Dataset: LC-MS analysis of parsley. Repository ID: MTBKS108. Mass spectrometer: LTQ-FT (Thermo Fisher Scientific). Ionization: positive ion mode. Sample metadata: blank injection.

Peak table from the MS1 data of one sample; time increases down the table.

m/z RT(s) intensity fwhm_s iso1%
736.6828 4513 9.7e2 31 -
1105.0019 4513 9.7e2 28 -
552.5199 4516 1.8e3 34 -
1381.2304 4516 1.1e3 28 -
357.2180 4522 2.3e3 22 -
613.9211 4525 1.5e3 16 -
552.5298 4525 1.5e3 16 -
526.2189 4525 1.4e3 35 -
480.4620 4525 1.0e3 28 -
344.2703 4528 2.7e3 103 -
613.9120 4528 1.4e3 32 -
358.3322 4528 1.0e3 16 -
409.2776 4528 9.8e2 29 -
354.3374 4534 1.2e3 559 -
355.3228 4534 1.1e3 84 -
552.4950 4538 1.4e3 29 -
690.6135 4538 1.4e3 26 -
526.1976 4544 1.8e3 66 -
480.4395 4544 1.4e3 26 -
409.2678 4544 1.1e3 60 -
613.8747 4554 2.2e3 16 -
649.9831 4554 1.8e3 16 -
355.3227 4554 1.0e3 16 -
552.4877 4557 1.9e3 22 -
429.3738 4557 1.7e3 466 -
502.2668 4557 1.3e3 41 -
409.2567 4557 9.9e2 32 -
581.5854 4560 2.1e3 91 -
552.5052 4560 2.0e3 47 -
480.4436 4560 1.5e3 53 -
502.2803 4560 1.3e3 53 -
381.0435 4560 1.0e3 84 -
361.2777 4563 1.4e3 384 -
468.3849 4566 2.1e3 25 37
552.5244 4566 1.8e3 15 -
526.2092 4566 1.6e3 18 -
765.6113 4566 1.1e3 56 -
382.2472 4566 1.0e3 75 -
442.0214 4566 9.8e2 18 -
285.2250 4566 9.7e2 119 -
